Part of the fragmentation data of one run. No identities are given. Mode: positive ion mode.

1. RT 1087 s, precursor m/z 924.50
'480.3374' '7'
'518.3060' '11'
'520.3096' '10'
'544.3387' '12'
'545.3370' '6'
'560.3115' '100'
'561.3129' '26'
'562.3132' '14'
'627.5570' '6'
'634.2441' '6'
'694.3764' '9'
'900.9448' '6'
'902.0394' '6'
'902.5891' '6'
'905.5274' '20'
'906.5211' '19'
'907.4681' '8'
'908.2682' '9'
'908.3198' '6'
'908.4862' '6'
'908.6125' '8'
'909.4991' '6'
'910.0333' '8'
'913.5564' '8'
'913.9940' '7'
'915.6332' '6'
'915.9803' '6'
'916.5651' '9'
'917.9922' '11'
'918.5339' '6'
'920.3466' '6'
'921.4855' '7'
'921.5808' '6'
'922.0065' '9'
'922.3270' '6'
'922.4942' '11'

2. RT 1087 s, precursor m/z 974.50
'470.5737' '5'
'501.2370' '7'
'502.3294' '4'
'518.3026' '12'
'519.1879' '5'
'519.3048' '6'
'520.3113' '11'
'521.3094' '5'
'522.3624' '13'
'534.2959' '4'
'544.3386' '34'
'545.3332' '9'
'560.3151' '100'
'561.3209' '32'
'562.3135' '13'
'563.2050' '7'
'692.4213' '5'
'708.3446' '5'
'766.3248' '4'
'828.3389' '4'
'842.2261' '5'
'856.2080' '4'
'916.1959' '6'
'950.5632' '15'
'951.5151' '4'
'951.5661' '12'
'952.5891' '8'
'958.6267' '4'
'961.4809' '8'
'962.4846' '5'
'962.8464' '5'
'963.6437' '4'
'964.5688' '7'
'965.1264' '4'
'965.5389' '4'
'972.6320' '23'

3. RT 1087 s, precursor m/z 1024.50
'480.3423' '6'
'501.2419' '7'
'518.3077' '8'
'519.1781' '6'
'520.3173' '7'
'521.3184' '7'
'522.3608' '32'
'523.3571' '9'
'544.3397' '21'
'545.3433' '11'
'560.3147' '100'
'561.3200' '36'
'562.3112' '11'
'563.2051' '6'
'563.3268' '4'
'1001.7072' '15'
'1002.6180' '7'
'1002.7165' '10'
'1003.6101' '6'
'1003.7039' '11'
'1004.6973' '10'
'1005.6954' '5'
'1009.6160' '6'
'1010.0886' '5'
'1012.1084' '4'
'1015.6542' '5'
'1016.6700' '12'
'1017.4328' '6'
'1017.6698' '5'
'1018.8353' '4'
'1019.5969' '9'
'1020.4440' '4'
'1022.5338' '5'

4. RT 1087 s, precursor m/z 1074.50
'501.2402' '4'
'502.2446' '5'
'518.2897' '5'
'520.3134' '4'
'522.3643' '7'
'523.3593' '4'
'544.3419' '16'
'545.3479' '5'
'560.3180' '100'
'561.3160' '35'
'562.3148' '17'
'563.2211' '3'
'914.0364' '5'
'998.1418' '4'
'1051.6533' '4'
'1052.5916' '9'
'1053.5869' '3'
'1058.4943' '3'
'1059.4877' '6'
'1061.4701' '4'
'1063.8845' '7'
'1064.6726' '4'
'1065.6881' '28'
'1066.6951' '21'
'1067.6772' '12'
'1068.6185' '6'
'1068.7094' '4'
'1068.7660' '4'
'1069.6300' '6'
'1069.7083' '5'
'1070.7000' '4'
'1071.7747' '4'

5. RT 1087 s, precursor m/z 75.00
'51.0225' '3'
'53.0040' '9'
'53.0385' '6'
'55.0530' '4'
'56.0469' '2'
'58.0291' '5'
'58.0630' '4'
'59.0489' '100'
'60.0505' '8'
'60.0804' '9'
'61.0266' '6'
'61.0416' '6'
'63.9966' '2'
'65.0367' '2'
'68.0509' '1'
'69.0444' '13'
'70.0646' '12'
'72.0465' '3'
'72.0790' '2'
'73.0624' '2'

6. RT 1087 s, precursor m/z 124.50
'51.0246' '5'
'53.0383' '4'
'55.0545' '4'
'56.0502' '4'
'58.0654' '42'
'59.0497' '26'
'59.0723' '14'
'60.0521' '6'
'65.0394' '10'
'67.0541' '3'
'68.0502' '4'
'69.0734' '8'
'71.0522' '4'
'72.0823' '7'
'73.0661' '19'
'77.0398' '11'
'79.0557' '5'
'80.0498' '3'
'81.0712' '7'
'91.0557' '14'
'93.0357' '6'
'93.0570' '11'
'104.0628' '6'
'106.0691' '5'
'107.0731' '8'
'108.0840' '6'
'109.0123' '7'
'113.1019' '5'
'114.0911' '8'
'116.0582' '6'
'118.0868' '100'
'119.0886' '11'
'120.0791' '4'
'121.0305' '7'
'121.0887' '11'
'122.0985' '10'

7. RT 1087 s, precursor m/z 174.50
'55.0536' '14'
'57.0683' '14'
'59.0494' '15'
'65.0365' '12'
'73.0652' '21'
'77.0376' '13'
'81.0683' '15'
'91.0533' '17'
'93.0669' '13'
'102.0908' '11'
'105.0693' '20'
'107.0484' '19'
'112.8965' '16'
'115.0531' '14'
'117.0614' '13'
'120.0840' '17'
'121.0289' '16'
'130.0622' '19'
'133.0675' '15'
'135.0429' '46'
'135.1053' '14'
'136.0522' '13'
'139.1089' '12'
'149.0251' '56'
'156.0841' '12'
'157.0896' '13'
'158.1000' '31'
'158.1553' '100'
'159.1578' '13'
'162.0979' '15'
'163.0386' '18'
'163.1252' '15'
'164.1420' '12'
'170.0961' '26'
'171.1477' '14'
'172.1121' '12'

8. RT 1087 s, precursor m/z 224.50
'55.0540' '15'
'57.0699' '15'
'73.0667' '13'
'77.0374' '13'
'79.0539' '13'
'81.0694' '16'
'91.0540' '17'
'93.0709' '18'
'95.0867' '14'
'119.0863' '13'
'121.1003' '11'
'123.1163' '12'
'129.0710' '15'
'141.0003' '12'
'145.0996' '17'
'149.0227' '100'
'158.0274' '11'
'159.0673' '24'
'165.0542' '21'
'177.0587' '24'
'183.1745' '19'
'188.1055' '11'
'189.1129' '14'
'203.0702' '19'
'204.1381' '45'
'205.1579' '97'
'206.1622' '19'
'207.1714' '14'
'209.1548' '17'
'213.1599' '14'
'217.1126' '29'
'219.1792' '17'
'220.1843' '52'
'221.1349' '12'
'221.1860' '14'
'222.1189' '12'

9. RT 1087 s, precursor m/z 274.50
'57.0693' '4'
'81.0695' '2'
'95.0849' '3'
'105.0699' '2'
'107.0863' '1'
'109.1015' '2'
'112.8944' '2'
'121.0284' '3'
'121.1005' '1'
'123.1144' '1'
'133.0943' '1'
'147.1220' '1'
'149.0236' '100'
'149.1295' '2'
'150.0260' '13'
'151.0317' '1'
'183.1756' '4'
'201.0479' '2'
'205.0856' '7'
'217.1945' '1'
'221.1209' '1'
'223.0954' '1'
'235.2090' '1'
'239.1534' '2'
'243.1987' '1'
'251.2001' '2'
'253.2188' '3'
'254.2294' '1'
'255.1801' '2'
'256.3027' '10'
'257.3041' '2'
'263.1375' '2'
'266.2152' '2'
'270.3144' '11'
'271.2234' '3'
'271.3120' '4'

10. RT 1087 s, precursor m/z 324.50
'57.0700' '10'
'88.0739' '17'
'89.0600' '12'
'91.0522' '18'
'98.9815' '11'
'106.0862' '30'
'112.8956' '16'
'113.0580' '9'
'114.8913' '10'
'119.0837' '13'
'133.0950' '12'
'135.1122' '9'
'145.1082' '12'
'147.0805' '93'
'148.0813' '9'
'151.1048' '8'
'174.9901' '11'
'175.1024' '9'
'212.2356' '16'
'245.2273' '9'
'255.2274' '21'
'267.1526' '8'
'279.2250' '12'
'285.1740' '13'
'304.2973' '81'
'305.3000' '26'
'307.2416' '12'
'311.1954' '14'
'312.3225' '13'
'313.2557' '9'
'314.3384' '20'
'315.3380' '11'
'316.2821' '100'
'317.1116' '22'
'317.2827' '17'
'319.1013' '9'

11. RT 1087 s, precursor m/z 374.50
'129.0546' '31'
'133.0886' '17'
'147.0798' '30'
'149.0219' '100'
'155.1062' '21'
'167.0342' '17'
'177.1106' '18'
'183.1122' '20'
'219.1016' '41'
'316.2784' '19'
'331.2470' '21'
'335.2788' '26'
'336.3264' '16'
'337.3030' '16'
'341.0914' '28'
'347.2366' '18'
'351.2007' '27'
'353.2757' '28'
'354.2400' '99'
'354.3384' '24'
'355.0730' '22'
'355.2448' '38'
'357.2910' '26'
'358.3021' '16'
'359.1952' '16'
'359.3052' '16'
'361.2965' '17'
'365.1587' '32'
'365.2917' '17'
'366.3013' '26'
'367.1823' '25'
'371.1069' '28'
'371.2177' '22'
'371.3151' '21'
'372.2094' '23'
'372.3475' '21'

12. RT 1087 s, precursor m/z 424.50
'97.0659' '8'
'121.1022' '7'
'133.0984' '12'
'147.1184' '8'
'171.1244' '9'
'177.1284' '19'
'185.1179' '11'
'221.0900' '8'
'235.1664' '7'
'266.2865' '10'
'269.1942' '12'
'271.2076' '8'
'279.2334' '39'
'280.2356' '9'
'297.2270' '8'
'319.2873' '12'
'364.2729' '7'
'367.3035' '29'
'373.2859' '7'
'377.2878' '21'
'385.2800' '7'
'395.2986' '100'
'396.2988' '27'
'401.3484' '9'
'403.3103' '10'
'406.2751' '8'
'407.2748' '11'
'407.3398' '21'
'410.3033' '23'
'411.3307' '18'
'412.3414' '15'
'413.3102' '78'
'414.3132' '21'

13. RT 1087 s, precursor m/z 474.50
'86.0963' '18'
'104.1068' '83'
'125.0014' '26'
'133.0880' '10'
'147.0685' '13'
'166.0633' '16'
'181.0280' '23'
'184.0751' '100'
'221.0872' '12'
'240.0999' '26'
'279.2345' '20'
'339.2924' '25'
'341.0163' '25'
'342.0212' '10'
'343.0197' '14'
'363.3114' '53'
'380.3385' '15'
'401.2716' '45'
'429.0947' '19'
'429.3409' '32'
'430.0930' '13'
'431.3161' '13'
'435.3340' '10'
'437.3277' '13'
'445.1252' '35'
'446.1238' '11'
'447.1219' '13'
'447.3472' '44'
'448.3540' '13'
'460.2921' '10'
'461.3187' '15'
'463.3298' '13'
'465.2957' '11'
'465.3501' '23'
'467.2863' '15'
'469.2812' '16'

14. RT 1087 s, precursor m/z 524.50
'86.0979' '3'
'104.1081' '18'
'105.1108' '2'
'125.0015' '5'
'166.0638' '2'
'184.0744' '53'
'185.0785' '11'
'186.0801' '2'
'258.1105' '4'
'281.0542' '4'
'339.2942' '7'
'340.2955' '2'
'407.3403' '6'
'424.3665' '5'
'425.3694' '2'
'429.3340' '2'
'445.2913' '9'
'446.2891' '2'
'447.3449' '2'
'485.2670' '7'
'486.2751' '3'
'502.3254' '2'
'504.3491' '38'
'505.3504' '14'
'506.3559' '2'
'510.3601' '9'
'511.3612' '4'
'517.2980' '2'
'518.3040' '8'
'519.1764' '5'
'519.3063' '3'
'520.3206' '7'
'520.6926' '3'
'521.1743' '2'
'521.3297' '6'
'522.3578' '100'

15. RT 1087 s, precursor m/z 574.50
'86.0952' '2'
'104.1059' '14'
'184.0708' '1'
'227.1998' '4'
'445.2976' '1'
'501.2369' '36'
'502.2428' '13'
'503.2350' '5'
'522.3537' '4'
'523.3625' '2'
'550.6287' '1'
'551.2007' '1'
'555.3282' '2'
'556.4093' '2'
'559.2856' '2'
'560.2008' '1'
'560.3103' '100'
'561.3158' '57'
'561.5096' '2'
'562.3144' '39'
'563.2040' '11'
'563.3089' '8'
'564.2062' '3'
'564.3189' '1'
'564.4196' '2'
'565.2045' '3'
'565.3328' '1'
'567.1608' '7'
'568.1600' '2'
'569.1593' '1'
'572.3636' '1'

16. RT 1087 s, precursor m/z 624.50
'104.1065' '10'
'133.0858' '10'
'221.0807' '17'
'227.2000' '41'
'281.0541' '15'
'355.0693' '58'
'356.0710' '24'
'357.0682' '17'
'485.2553' '10'
'501.2383' '28'
'522.3497' '12'
'544.3356' '19'
'545.3390' '11'
'560.3115' '100'
'561.3104' '35'
'583.4035' '18'
'600.4181' '15'
'601.4446' '14'
'604.3077' '12'
'606.3698' '18'
'607.3321' '12'
'609.2921' '11'
'610.1857' '71'
'611.1860' '43'
'611.3826' '14'
'612.1870' '37'
'612.3264' '11'
'613.1755' '13'
'616.1848' '38'
'616.4585' '34'
'617.1835' '16'
'617.4688' '13'
'618.2678' '12'
'618.4731' '9'
'621.3577' '58'
'622.3687' '32'

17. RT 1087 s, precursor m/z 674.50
'133.0876' '9'
'177.1123' '7'
'184.0732' '23'
'221.0829' '8'
'227.2016' '20'
'341.0215' '11'
'355.0713' '12'
'429.0886' '13'
'501.2424' '7'
'522.3682' '8'
'544.3281' '9'
'560.3094' '52'
'561.3090' '16'
'565.1458' '8'
'585.3784' '9'
'616.1752' '19'
'617.1989' '13'
'643.4518' '10'
'646.3670' '8'
'653.4775' '10'
'657.4186' '9'
'659.3458' '8'
'659.4476' '8'
'660.4827' '78'
'661.4956' '28'
'662.4467' '10'
'663.4207' '16'
'664.4559' '11'
'665.3894' '100'
'666.3893' '26'
'667.3789' '8'
'668.1874' '8'
'671.3306' '9'
'671.4548' '26'
'672.3438' '8'
'672.4620' '10'

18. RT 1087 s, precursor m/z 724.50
'184.0750' '53'
'227.2020' '10'
'501.2486' '9'
'560.3159' '89'
'561.3147' '33'
'562.3115' '11'
'586.3809' '9'
'682.4946' '8'
'687.5030' '8'
'701.3885' '10'
'701.5624' '27'
'702.5590' '12'
'703.5837' '76'
'704.3945' '10'
'704.5423' '55'
'705.3810' '10'
'705.5173' '28'
'706.3615' '9'
'706.5091' '8'
'708.4584' '10'
'709.1642' '8'
'709.4176' '100'
'710.1849' '7'
'710.4235' '41'
'711.4162' '24'
'712.4376' '14'
'714.3177' '12'
'714.4856' '7'
'715.1866' '10'
'715.4936' '22'
'716.5002' '10'
'718.4361' '7'
'719.5440' '7'
'721.4664' '8'
'722.2919' '7'
'722.4755' '7'

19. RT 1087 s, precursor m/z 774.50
'184.0753' '8'
'227.2032' '10'
'281.0526' '9'
'338.6901' '10'
'501.2369' '9'
'502.2219' '8'
'560.3099' '95'
'561.3109' '15'
'562.3145' '7'
'751.4014' '8'
'752.1720' '15'
'752.4572' '10'
'753.4401' '100'
'754.4417' '59'
'755.4492' '27'
'756.4548' '10'
'758.2220' '35'
'758.4490' '12'
'759.2306' '24'
'760.2175' '8'
'760.3203' '9'
'761.2265' '11'
'764.4167' '8'
'766.1430' '8'
'766.3378' '7'
'767.4322' '14'
'768.1581' '11'
'769.1431' '10'
'769.4819' '24'
'770.4646' '16'
'770.5554' '16'
'771.4402' '12'

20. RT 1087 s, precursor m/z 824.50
'184.0733' '9'
'501.2274' '11'
'518.3000' '8'
'520.3250' '14'
'544.3396' '15'
'560.3074' '100'
'561.3177' '27'
'563.2030' '7'
'800.4539' '9'
'801.5378' '12'
'803.5482' '8'
'804.4437' '8'
'804.5643' '18'
'805.5737' '12'
'806.2272' '8'
'806.5651' '8'
'808.4911' '9'
'808.9827' '8'
'810.5316' '7'
'813.3806' '7'
'813.5194' '12'
'814.4362' '8'
'814.5440' '7'
'816.5071' '8'
'818.4414' '8'
'819.4752' '9'
'820.5696' '22'
'821.5493' '12'

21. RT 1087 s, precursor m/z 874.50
'104.1045' '6'
'133.0862' '5'
'334.6934' '5'
'501.2307' '10'
'518.3036' '11'
'522.3352' '7'
'544.3304' '20'
'560.3113' '100'
'560.4897' '6'
'561.3073' '39'
'562.3102' '8'
'563.1972' '8'
'563.3170' '6'
'602.4672' '6'
'676.4116' '5'
'726.3408' '7'
'850.6086' '12'
'852.5851' '17'
'853.4851' '6'
'855.5295' '9'
'856.0414' '14'
'856.5850' '13'
'857.5214' '6'
'861.5093' '7'
'861.6061' '6'
'862.6002' '8'
'864.5642' '10'
'864.6081' '6'
'865.3938' '9'
'865.5891' '11'
'866.5869' '9'
'867.1063' '6'
'867.8799' '6'
'868.8495' '7'
'869.5945' '12'
'870.5349' '13'

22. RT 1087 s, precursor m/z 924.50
'429.0936' '7'
'501.2324' '14'
'502.2411' '7'
'502.3257' '9'
'503.2236' '11'
'518.3044' '14'
'519.2850' '7'
'520.3101' '9'
'544.3503' '8'
'560.3061' '100'
'561.3205' '25'
'562.3196' '12'
'616.1774' '6'
'636.4164' '10'
'694.3788' '13'
'706.3412' '7'
'810.3064' '6'
'900.5409' '6'
'903.3741' '7'
'904.6033' '7'
'905.5200' '67'
'906.5383' '22'
'907.2456' '8'
'907.5329' '18'
'908.2711' '10'
'908.4206' '6'
'908.5415' '13'
'909.5141' '9'
'909.5865' '7'
'913.5087' '10'
'914.5248' '7'
'916.0054' '9'
'917.9829' '9'
'918.6099' '6'
'919.9952' '10'
'921.4822' '9'

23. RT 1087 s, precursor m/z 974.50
'501.2380' '7'
'502.3428' '6'
'518.3009' '7'
'520.3189' '8'
'521.3168' '6'
'522.3640' '10'
'544.3388' '31'
'547.2809' '4'
'560.3159' '100'
'561.3107' '36'
'562.3129' '10'
'563.3123' '4'
'622.4612' '5'
'632.3942' '4'
'694.3786' '7'
'696.3585' '12'
'920.1537' '4'
'949.5927' '4'
'950.5764' '9'
'951.5710' '7'
'954.6273' '7'
'955.6426' '5'
'956.5806' '6'
'956.9266' '5'
'959.6288' '7'
'962.6377' '4'
'963.4512' '5'
'965.3481' '11'
'966.3640' '4'
'969.4672' '6'
'971.9963' '7'
'972.5499' '8'
'972.6436' '15'

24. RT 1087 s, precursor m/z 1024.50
'501.2397' '7'
'518.3067' '11'
'519.1699' '7'
'520.3350' '8'
'522.3644' '17'
'523.3646' '8'
'544.3412' '21'
'545.3400' '8'
'560.3170' '100'
'561.3118' '29'
'562.3066' '20'
'563.3268' '7'
'976.0905' '10'
'1001.6888' '22'
'1002.6888' '21'
'1003.7179' '16'
'1004.6193' '5'
'1005.7725' '5'
'1006.0706' '8'
'1006.4909' '6'
'1007.4646' '6'
'1007.6579' '8'
'1010.6205' '10'
'1012.0839' '6'
'1012.4568' '5'
'1014.6255' '11'
'1016.6617' '8'
'1016.9482' '6'
'1017.7033' '14'
'1018.6158' '5'
'1019.6998' '7'
'1021.6128' '6'
'1024.5148' '8'

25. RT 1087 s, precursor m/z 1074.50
'501.2473' '6'
'518.2935' '8'
'519.1684' '7'
'520.3226' '7'
'522.3560' '10'
'544.3406' '14'
'560.3127' '100'
'561.3129' '41'
'562.3116' '16'
'563.3143' '5'
'978.1186' '6'
'1050.5566' '7'
'1051.6305' '5'
'1052.5217' '8'
'1052.7054' '10'
'1053.6621' '8'
'1056.1509' '5'
'1057.5144' '5'
'1058.6353' '7'
'1059.6050' '5'
'1060.6417' '11'
'1062.6155' '4'
'1063.8469' '6'
'1064.6702' '7'
'1065.4696' '5'
'1065.6897' '27'
'1066.4840' '5'
'1066.6692' '20'
'1067.6649' '9'
'1067.8651' '5'
'1068.6002' '5'
'1068.7313' '7'
'1069.5682' '6'
'1069.6385' '5'
'1070.5784' '4'
'1070.6615' '7'

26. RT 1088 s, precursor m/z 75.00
'51.0227' '4'
'53.0025' '14'
'53.0381' '3'
'54.0000' '2'
'55.0008' '2'
'55.0542' '6'
'56.0504' '4'
'57.0546' '3'
'58.0283' '2'
'58.0445' '1'
'59.0513' '100'
'60.0513' '16'
'60.0801' '3'
'61.0309' '11'
'65.0339' '3'
'69.0455' '21'
'70.0651' '3'
'72.0810' '7'
'73.0630' '2'

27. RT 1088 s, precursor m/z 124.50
'55.0541' '13'
'58.0651' '51'
'59.0500' '54'
'59.0738' '31'
'60.0527' '7'
'62.9294' '6'
'64.9281' '6'
'65.0384' '41'
'69.0724' '10'
'70.0646' '6'
'72.0811' '18'
'73.0652' '42'
'77.0385' '17'
'78.0406' '10'
'79.0543' '13'
'80.0316' '8'
'80.0493' '6'
'91.0557' '16'
'92.0506' '7'
'93.0415' '9'
'93.0585' '6'
'94.0671' '6'
'95.0584' '12'
'100.0768' '8'
'105.0697' '11'
'107.0738' '7'
'108.0805' '22'
'109.0151' '7'
'109.0719' '6'
'114.0934' '11'
'117.0934' '12'
'117.1451' '6'
'118.0867' '100'
'119.0887' '16'
'121.0306' '22'
'122.0972' '17'

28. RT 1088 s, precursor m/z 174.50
'55.0543' '12'
'57.0695' '13'
'59.0498' '12'
'73.0660' '21'
'77.0377' '15'
'89.0607' '17'
'91.0555' '18'
'93.0672' '14'
'95.0865' '19'
'105.0672' '16'
'107.0487' '13'
'107.0828' '12'
'112.8989' '12'
'117.0598' '17'
'121.0303' '28'
'121.0768' '15'
'123.1175' '16'
'125.0980' '14'
'128.0618' '17'
'130.0663' '15'
'133.0704' '25'
'135.0453' '44'
'135.1013' '19'
'142.0837' '12'
'149.0248' '62'
'150.0258' '15'
'157.0870' '18'
'158.0975' '19'
'158.1549' '100'
'161.0991' '15'
'162.1137' '13'
'163.0402' '21'
'165.1363' '17'
'171.1054' '16'
'171.1468' '11'
'172.1053' '11'

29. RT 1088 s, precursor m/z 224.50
'55.0547' '10'
'57.0706' '16'
'67.0547' '10'
'69.0702' '16'
'77.0394' '13'
'81.0692' '11'
'91.0548' '15'
'93.0705' '16'
'95.0852' '18'
'109.1021' '14'
'111.1174' '12'
'119.0850' '21'
'121.0264' '10'
'121.1036' '12'
'129.0694' '17'
'133.1003' '16'
'145.1023' '11'
'149.0239' '71'
'155.0752' '12'
'158.0258' '11'
'159.0691' '21'
'165.0540' '14'
'177.0573' '17'
'177.1259' '15'
'183.1744' '22'
'188.1067' '27'
'189.1149' '13'
'204.1364' '27'
'205.1606' '100'
'206.1561' '14'
'207.1663' '19'
'214.0930' '12'
'217.1097' '28'
'219.1756' '17'
'220.1813' '27'
'222.1160' '13'

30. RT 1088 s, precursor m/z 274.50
'57.0688' '3'
'67.0538' '2'
'81.0686' '2'
'95.0855' '2'
'109.1006' '1'
'112.8942' '3'
'121.0280' '5'
'123.1162' '2'
'133.0982' '2'
'149.0218' '100'
'150.0239' '12'
'183.1721' '6'
'197.1041' '1'
'201.0482' '3'
'204.1387' '2'
'205.0854' '8'
'217.1985' '2'
'219.1246' '1'
'221.1194' '2'
'223.0972' '1'
'239.1471' '2'
'243.1991' '2'
'247.2118' '2'
'253.1711' '2'
'253.2150' '5'
'255.1805' '2'
'256.2991' '12'
'257.3087' '2'
'259.2123' '2'
'265.1827' '2'
'267.1788' '2'
'270.2821' '4'
'270.3159' '7'
'271.2186' '1'
'271.2853' '1'
'271.3189' '2'

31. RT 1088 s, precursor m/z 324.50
'88.0740' '16'
'91.0525' '18'
'98.9829' '15'
'106.0868' '38'
'112.8941' '19'
'114.8933' '11'
'119.0847' '15'
'131.0842' '11'
'147.0789' '100'
'148.0819' '10'
'151.0927' '16'
'199.1724' '14'
'212.2381' '15'
'255.2358' '17'
'277.2167' '11'
'279.2277' '11'
'283.1840' '9'
'298.2695' '9'
'299.1965' '15'
'299.2231' '9'
'301.1324' '10'
'301.2173' '10'
'304.2971' '89'
'305.2987' '19'
'307.2456' '15'
'309.1815' '12'
'310.2353' '9'
'313.2122' '15'
'314.3369' '23'
'315.3398' '9'
'316.2039' '9'
'316.2820' '86'
'317.1172' '18'
'317.2872' '19'
'319.1096' '16'
'321.1364' '11'

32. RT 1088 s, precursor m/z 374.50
'112.8963' '16'
'119.0475' '17'
'129.0542' '33'
'133.0906' '14'
'147.0797' '38'
'149.0236' '100'
'150.0258' '13'
'167.0339' '19'
'195.1196' '15'
'219.1003' '34'
'239.1631' '15'
'279.2274' '16'
'327.2465' '21'
'335.2809' '19'
'336.3247' '13'
'337.3086' '22'
'339.2557' '16'
'339.2880' '24'
'341.0946' '27'
'341.2882' '15'
'351.2477' '18'
'353.1119' '14'
'353.2668' '17'
'354.2402' '75'
'354.3417' '23'
'355.0678' '29'
'355.2429' '30'
'357.2967' '16'
'359.3271' '15'
'361.2405' '14'
'363.3120' '21'
'365.2849' '24'
'366.2903' '15'
'371.1095' '27'
'371.2249' '19'
'371.3205' '17'

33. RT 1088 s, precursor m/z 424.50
'97.0646' '8'
'133.0982' '13'
'151.1037' '10'
'159.1177' '13'
'175.1107' '8'
'177.1311' '23'
'185.1277' '14'
'189.1273' '8'
'207.0385' '8'
'243.1871' '8'
'266.2870' '14'
'269.1925' '17'
'271.2103' '8'
'279.2329' '37'
'280.2384' '9'
'297.2241' '12'
'317.2448' '8'
'319.2838' '10'
'341.0245' '8'
'357.2524' '11'
'367.3012' '24'
'377.2848' '19'
'378.2941' '12'
'395.2985' '100'
'396.2995' '28'
'407.3413' '32'
'409.2321' '11'
'409.2721' '14'
'410.3073' '24'
'411.3209' '14'
'412.3237' '14'
'413.3062' '74'
'414.3036' '19'
'415.3150' '13'
'420.2919' '18'
'421.2378' '12'

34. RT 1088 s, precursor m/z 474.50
'86.0965' '18'
'104.1069' '74'
'125.0008' '22'
'133.0858' '10'
'147.0667' '11'
'166.0644' '19'
'181.0276' '26'
'184.0741' '100'
'240.1018' '25'
'279.2311' '20'
'293.2472' '10'
'339.2919' '19'
'341.0188' '32'
'342.0203' '14'
'363.3123' '45'
'364.3159' '13'
'380.3379' '17'
'401.2660' '53'
'429.0927' '24'
'429.3356' '34'
'430.0903' '12'
'431.3242' '13'
'437.3290' '19'
'438.3354' '10'
'445.1216' '29'
'446.1175' '14'
'447.1202' '12'
'447.3473' '35'
'448.3531' '10'
'451.3394' '10'
'455.3418' '16'
'461.3266' '10'
'463.3394' '16'
'465.3497' '13'
'467.2787' '26'
'469.2746' '19'

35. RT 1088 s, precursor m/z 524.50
'86.0968' '4'
'104.1075' '18'
'105.1119' '2'
'125.0002' '4'
'166.0626' '2'
'184.0728' '49'
'185.0765' '10'
'186.0787' '2'
'258.1121' '4'
'281.0511' '3'
'339.2902' '6'
'340.2911' '2'
'407.3376' '5'
'408.3401' '1'
'424.3611' '4'
'445.2875' '8'
'446.2856' '2'
'485.2640' '7'
'486.2693' '3'
'502.3261' '1'
'503.1090' '1'
'504.3445' '37'
'505.3489' '12'
'506.3486' '3'
'507.3565' '1'
'510.3562' '8'
'511.3479' '3'
'517.2967' '1'
'518.3027' '7'
'519.1774' '4'
'519.3052' '3'
'520.3135' '7'
'520.6927' '3'
'521.3253' '6'
'522.2125' '1'
'522.3539' '100'

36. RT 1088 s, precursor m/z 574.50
'86.0952' '2'
'104.1059' '13'
'184.0701' '2'
'227.1985' '4'
'279.2327' '1'
'445.2934' '3'
'446.2951' '1'
'489.3165' '1'
'501.2343' '33'
'502.2413' '10'
'503.2355' '4'
'504.2375' '1'
'522.3552' '7'
'523.3629' '2'
'539.3720' '2'
'550.6261' '2'
'555.3112' '2'
'556.2325' '1'
'556.4042' '2'
'558.5333' '1'
'559.2795' '2'
'560.3094' '100'
'561.3154' '56'
'562.3145' '26'
'563.2031' '11'
'563.3123' '8'
'564.2057' '2'
'564.3124' '1'
'564.4443' '2'
'565.2071' '3'
'567.1574' '7'
'567.2906' '2'
'568.1705' '2'
'569.1597' '1'
'572.3647' '1'

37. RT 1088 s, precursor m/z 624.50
'104.1068' '8'
'221.0842' '14'
'227.1994' '35'
'228.2040' '8'
'266.9991' '8'
'281.0538' '9'
'355.0721' '54'
'356.0688' '17'
'357.0705' '10'
'501.2400' '11'
'544.3387' '23'
'560.3118' '100'
'561.3134' '19'
'562.3192' '16'
'583.4118' '11'
'599.4409' '10'
'600.4324' '18'
'601.2901' '11'
'601.4460' '19'
'606.3298' '9'
'607.3836' '11'
'609.2667' '11'
'609.3853' '13'
'610.1872' '74'
'611.1793' '47'
'612.1785' '29'
'613.1876' '19'
'614.1876' '17'
'616.1724' '36'
'616.4577' '81'
'617.1743' '19'
'617.4594' '32'
'618.2660' '8'
'618.4720' '13'
'621.3569' '74'
'622.3630' '21'

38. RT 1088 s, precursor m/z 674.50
'133.0867' '12'
'184.0740' '17'
'227.2023' '21'
'341.0230' '11'
'355.0745' '10'
'356.0728' '7'
'429.0885' '26'
'430.0970' '9'
'544.3495' '8'
'560.3133' '63'
'561.3190' '10'
'616.1824' '9'
'617.1801' '13'
'643.4774' '13'
'644.4645' '9'
'651.4040' '8'
'652.4479' '7'
'653.4398' '8'
'654.4514' '9'
'657.3373' '7'
'658.4922' '10'
'659.4826' '7'
'660.4974' '74'
'661.2626' '9'
'661.3898' '10'
'661.4975' '28'
'663.4253' '10'
'664.3990' '8'
'665.3860' '100'
'666.3972' '44'
'666.4799' '9'
'667.3869' '18'
'671.1937' '7'
'671.3178' '7'
'671.4600' '29'
'672.4847' '10'

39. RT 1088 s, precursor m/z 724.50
'133.0876' '7'
'184.0744' '65'
'227.2005' '14'
'501.2350' '10'
'518.3100' '10'
'560.3087' '60'
'561.3052' '12'
'562.3087' '13'
'585.3710' '10'
'682.4521' '7'
'700.4197' '8'
'701.4098' '6'
'701.5544' '25'
'702.5750' '12'
'703.5718' '61'
'704.5411' '71'
'705.4703' '6'
'705.5383' '12'
'706.3427' '7'
'706.5118' '14'
'709.4066' '100'
'710.1628' '8'
'710.4186' '40'
'711.4144' '23'
'712.4141' '12'
'713.2000' '6'
'714.4327' '8'
'715.2531' '6'
'715.4835' '23'
'716.4270' '7'
'716.4992' '6'
'718.4221' '6'
'719.4482' '7'
'720.3647' '7'
'720.4474' '8'
'720.5605' '8'

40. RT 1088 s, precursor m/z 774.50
'184.0710' '9'
'227.2002' '7'
'281.0505' '10'
'501.2394' '13'
'518.2869' '7'
'544.3317' '14'
'560.3055' '100'
'561.3133' '25'
'562.3071' '15'
'565.2102' '8'
'636.2332' '10'
'750.8788' '7'
'753.4386' '77'
'754.4292' '63'
'755.4304' '41'
'756.4248' '19'
'758.2247' '16'
'758.5446' '13'
'759.2234' '21'
'759.4846' '14'
'760.2244' '19'
'761.2125' '15'
'762.2211' '14'
'763.3701' '7'
'763.5173' '7'
'764.4911' '7'
'765.5779' '7'
'766.4841' '8'
'767.4843' '8'
'768.1785' '11'
'769.4706' '33'
'771.5079' '11'
'772.4420' '10'

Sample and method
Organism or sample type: Homo sapiens
Instrument: TripleTOF 5600+
Material: serum
Method: SWATH positive mode
Clinical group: NASH with hepatocellular carcinoma
Project: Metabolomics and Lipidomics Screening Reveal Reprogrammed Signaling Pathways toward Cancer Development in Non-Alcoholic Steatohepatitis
